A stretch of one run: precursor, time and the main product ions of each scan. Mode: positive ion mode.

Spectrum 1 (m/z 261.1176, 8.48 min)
156.0319 100

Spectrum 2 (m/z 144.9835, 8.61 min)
103.9583 63
121.9686 100

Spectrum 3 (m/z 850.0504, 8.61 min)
101.0789 9
248.9008 6
291.1057 7
319.9315 8
338.1168 8
425.3235 8
445.2344 10
460.9685 7
469.9830 7
523.9560 9
543.9440 7
563.9825 8
583.9556 7
675.9319 9
675.9789 8
807.8668 13
808.0049 100
809.0040 26

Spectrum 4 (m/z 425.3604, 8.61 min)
180.9380 3
180.9963 6
193.1279 3
293.1125 11
349.1671 6
365.1360 16
368.2085 7
408.3066 4
423.0620 6
423.3060 6
423.3459 4
425.3564 100

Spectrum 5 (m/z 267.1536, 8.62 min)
82.9420 49
153.9964 72
249.2251 50
250.1711 100

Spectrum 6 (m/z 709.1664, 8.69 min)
243.0973 2
259.1769 3
287.0084 4
337.0949 6
365.1357 100
366.0804 4
366.1082 7
366.1447 19
367.1444 7
390.1661 2
395.0570 2
395.1827 2
567.4255 3
581.9028 3
694.3353 2
706.1474 3
707.1606 27
709.1757 14

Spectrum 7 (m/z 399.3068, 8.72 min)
173.1271 90
174.9891 100
231.1071 59
299.1713 75
337.0649 78
337.0959 29
397.3761 64

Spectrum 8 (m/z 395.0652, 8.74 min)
296.2315 17
337.0546 12
337.1096 100
338.1029 35
338.3354 20
339.0870 9
354.3173 10
379.2970 15
393.2094 17
393.3050 23

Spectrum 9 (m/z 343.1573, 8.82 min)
80.9492 8
105.0374 9
106.0326 7
156.9478 11
162.2063 2
163.0545 36
163.0757 100
164.0585 8
164.0764 7
165.0307 5
188.1461 6
201.0554 10
212.0345 9
233.0820 10
327.0759 6
341.2676 9

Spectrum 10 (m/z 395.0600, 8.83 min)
241.1570 12
333.1036 8
334.3108 10
337.0988 100
337.1689 10
338.0732 8
338.1377 17
357.1532 9
392.8888 6
393.1508 5
393.2257 14
393.2924 18

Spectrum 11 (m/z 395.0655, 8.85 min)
195.1143 10
227.1646 8
281.1265 11
286.8095 13
327.1988 7
337.1018 100
337.9832 9
338.1005 10
338.1247 21
339.0450 3
339.2538 9
365.0910 3
374.9562 14
377.3173 8
379.3295 9
393.2557 10
393.2953 9

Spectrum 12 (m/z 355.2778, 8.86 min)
155.0806 7
161.0535 11
191.9014 2
222.0436 9
309.1743 6
312.0200 6
331.3014 7
339.2253 3
350.8733 5
353.2452 3
353.2680 4
355.2810 100

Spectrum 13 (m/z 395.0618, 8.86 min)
174.9899 23
191.0419 14
241.2029 16
261.1062 20
285.2060 17
337.0442 21
337.0985 100
338.1070 29
354.9755 18
393.2178 15

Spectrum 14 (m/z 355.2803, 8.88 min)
95.0881 9
121.1030 8
210.8887 5
235.1276 5
299.1465 6
308.8927 10
312.2767 5
340.0722 8
355.2784 100

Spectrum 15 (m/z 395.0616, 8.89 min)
175.1187 9
196.1151 8
226.9528 9
277.2240 9
279.1357 9
337.1037 100
338.0887 28
349.9516 18
358.1326 9
359.2089 20
377.2397 7
393.2307 7
393.2577 13
393.3034 19

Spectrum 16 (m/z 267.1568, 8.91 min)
195.1151 37
209.1225 12
223.1888 13
226.2589 24
233.1899 13
240.1796 19
249.1192 5
250.1478 16
267.1555 100

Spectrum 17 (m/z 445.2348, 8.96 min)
139.0522 27
163.0696 21
189.0504 24
215.2547 8
217.0510 23
271.1071 16
307.0477 15
307.2979 14
389.6797 12
389.7443 5
397.8121 19
427.9925 14
440.0878 15
443.2757 24
443.3229 60
445.2380 100

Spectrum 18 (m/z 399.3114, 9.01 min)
184.8714 18
261.0865 31
337.0443 16
337.0825 26
337.0992 24
339.1144 34
340.1095 10
340.1380 25
379.2845 13
397.1749 14
397.2260 20
399.3077 100

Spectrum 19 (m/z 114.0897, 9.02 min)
114.0391 17
114.0923 100
114.1695 7
114.4657 5

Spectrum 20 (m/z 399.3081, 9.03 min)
163.1374 10
181.1036 11
227.1070 12
337.1089 12
338.0934 5
339.1491 11
397.2909 9
397.3236 14
397.3622 23
399.3029 100

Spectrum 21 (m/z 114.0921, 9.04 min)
114.0907 100

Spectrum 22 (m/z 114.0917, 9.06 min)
114.0931 100
114.1392 4

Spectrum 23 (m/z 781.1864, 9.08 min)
115.0760 13
184.0599 12
210.8892 11
337.0459 18
337.1011 13
355.0455 19
356.0729 22
373.1009 15
429.9343 14
431.1115 13
447.1112 14
545.9917 13
693.9624 30
693.9921 23
694.9479 12
695.0063 14
777.6176 16
781.1936 100

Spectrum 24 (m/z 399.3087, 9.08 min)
162.1372 77
163.0762 100
190.9009 55
211.0832 36
255.1458 36
338.0993 47
339.1185 62
352.7820 60
397.1106 55
397.3027 32

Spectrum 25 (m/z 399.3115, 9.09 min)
242.1353 11
259.1137 16
331.1964 9
337.1011 10
338.3079 14
339.7548 6
397.2167 8
399.3073 100

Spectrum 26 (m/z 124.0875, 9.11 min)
105.9511 4
124.0889 100

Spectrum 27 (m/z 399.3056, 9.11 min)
225.0657 19
243.2138 14
257.1024 21
324.3204 3
326.7245 4
327.9930 5
337.0107 16
338.1001 32
399.3111 100

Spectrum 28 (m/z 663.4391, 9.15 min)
99.0852 14
223.0829 16
327.0838 23
337.1100 24
347.2129 29
383.0815 15
383.1339 31
384.1330 14
439.1919 43
440.1476 20
495.2747 100
496.2701 58
551.2757 19
551.3371 35
552.3336 49
553.3302 15
607.3865 41
608.4074 25

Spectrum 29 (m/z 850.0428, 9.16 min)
88.0428 12
117.0929 12
233.1539 13
254.9776 14
337.1011 23
349.9511 17
358.9571 12
382.2257 14
414.3797 13
543.9746 14
563.9731 18
675.9908 15
676.9946 19
807.9197 40
807.9907 100
808.9983 30
809.9791 12
850.0493 72

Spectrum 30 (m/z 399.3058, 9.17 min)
101.0952 10
124.0792 8
163.0841 12
217.1514 8
233.0816 12
234.0821 8
337.0747 15
337.1168 17
338.1000 5
339.2166 6
339.3081 6
397.3491 12
399.3099 100

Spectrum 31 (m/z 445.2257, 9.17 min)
259.0250 13
287.0796 14
316.1001 5
316.9865 16
333.1092 11
359.0110 31
371.1546 13
389.1733 13
414.9858 12
416.9265 15
443.3297 43
445.2290 100

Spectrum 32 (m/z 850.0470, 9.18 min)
228.9086 14
229.2050 10
245.9378 13
247.9286 12
253.1875 11
255.9476 10
299.9221 12
315.2857 11
320.9205 14
370.9560 12
413.3627 16
451.9550 15
543.9395 14
561.9611 10
675.9861 14
807.9367 47
808.0056 100
809.0262 16

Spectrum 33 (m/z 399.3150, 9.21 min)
163.0765 91
233.0638 94
233.0836 61
308.2609 64
337.1058 100
338.1023 61
339.8830 56
343.3067 83
357.1760 89
358.0205 25
379.3911 31
380.3383 66

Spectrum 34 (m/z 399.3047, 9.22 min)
107.9620 13
156.0807 12
231.8120 16
245.9097 9
299.1564 7
337.1082 22
343.2019 13
380.3157 12
397.2868 18
397.3699 10
399.3076 100

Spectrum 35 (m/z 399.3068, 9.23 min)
83.0598 11
163.0794 17
184.8511 6
237.0773 9
273.0263 14
283.9944 7
299.1660 9
337.1055 30
338.0719 11
341.1094 9
341.1885 7
357.8413 12
378.0064 4
379.3325 5
397.1151 10
397.3058 3
399.3064 100

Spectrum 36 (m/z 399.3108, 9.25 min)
83.0640 100
163.1459 51
174.0588 72
227.0248 74
337.0854 88
339.1023 44
383.2620 72

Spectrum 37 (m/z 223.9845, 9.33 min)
137.9486 13
163.1028 10
169.1142 17
177.9523 14
182.9487 7
182.9665 13
200.9068 10
200.9729 100
201.9671 13
207.1474 18
222.1348 5

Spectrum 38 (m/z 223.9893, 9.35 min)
107.9681 20
142.9605 21
169.9538 16
177.9510 31
187.9573 27
200.9742 100
201.9411 18
201.9595 26
202.0089 4
202.9557 10

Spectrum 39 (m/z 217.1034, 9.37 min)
198.1552 11
217.1020 100

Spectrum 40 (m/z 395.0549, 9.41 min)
80.9449 10
181.0531 11
260.2552 14
302.2871 11
319.0575 9
333.3135 19
337.1062 100
338.1067 11
339.0552 8
365.1382 13
377.2576 16
393.1768 8
393.2021 11

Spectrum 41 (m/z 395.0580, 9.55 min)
80.9526 18
161.1336 22
191.0676 10
191.1802 6
195.1292 9
305.8362 16
335.0289 10
336.3016 9
337.0175 14
337.0970 100
338.0757 17
338.1015 23
340.3188 17
356.1178 14
367.2061 15
393.1893 5
393.3214 9

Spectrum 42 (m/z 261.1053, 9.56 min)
184.0961 100

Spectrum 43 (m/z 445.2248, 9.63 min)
132.1001 62
177.0247 56
179.0666 60
233.0684 24
280.2139 50
315.0927 15
349.0734 32
354.1795 82
389.1637 34
390.1781 27
425.3339 29
426.3864 15
443.2976 76
443.3438 100

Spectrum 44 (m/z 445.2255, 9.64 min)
82.9744 43
132.0896 33
201.0064 37
253.9956 41
259.0288 39
263.0448 26
289.1064 29
315.0970 46
342.0394 27
343.1490 31
355.1755 9
371.1487 40
372.1614 29
390.1623 43
443.2412 23
443.3105 100
443.3436 81

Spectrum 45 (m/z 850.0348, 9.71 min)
157.0888 12
175.1347 12
181.0792 12
231.1700 19
251.9692 14
273.1404 13
323.1257 11
337.0944 20
440.0043 11
462.3644 12
505.3490 17
563.9478 12
675.9440 17
733.5563 13
807.9878 100
809.0015 25
847.7086 12
850.0457 30

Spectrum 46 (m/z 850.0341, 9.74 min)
175.0926 15
175.1353 26
225.9381 14
248.9122 37
251.1402 13
299.9338 14
338.1115 21
365.1194 14
401.0674 13
408.2503 16
543.9794 17
545.9705 22
563.9020 14
571.3708 14
675.9729 19
807.9907 100
808.9089 18
808.9922 15

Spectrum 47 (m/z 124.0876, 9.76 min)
123.0854 11
123.0995 12
123.9696 10
124.0893 100

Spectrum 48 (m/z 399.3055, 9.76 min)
135.9683 11
163.0879 14
190.8868 4
244.1025 11
337.0717 9
379.2942 11
380.3132 16
396.2416 7
397.2705 15
397.3565 14
399.3057 100

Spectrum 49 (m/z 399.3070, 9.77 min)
120.9923 9
299.1706 19
315.1316 8
329.2064 14
337.1107 12
339.1073 12
339.1889 8
358.9799 9
364.2023 8
370.2021 9
397.2670 19
397.2956 12
399.3109 100

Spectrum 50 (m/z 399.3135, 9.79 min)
128.9191 62
192.9037 61
271.1555 72
284.0176 36
287.1180 52
299.1304 44
316.9996 38
321.1751 69
337.0733 27
338.0892 80
339.1608 28
340.0963 62
353.9965 100
357.1670 25
394.8965 33
396.9422 64
397.1963 56
397.3253 58

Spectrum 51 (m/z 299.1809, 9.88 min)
109.1183 21
184.8919 8
283.1565 17
299.1850 100

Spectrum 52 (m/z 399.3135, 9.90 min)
243.9420 19
337.1051 23
338.1057 100
397.3175 43

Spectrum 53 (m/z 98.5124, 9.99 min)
77.9965 49
87.0037 100
88.0040 27
89.9587 29
90.9477 30
96.0032 33
97.0119 59

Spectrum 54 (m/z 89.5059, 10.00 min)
77.9897 10
77.9995 10
86.9786 12
87.0047 100

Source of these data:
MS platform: maXis
Method: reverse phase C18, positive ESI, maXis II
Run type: blank
Project: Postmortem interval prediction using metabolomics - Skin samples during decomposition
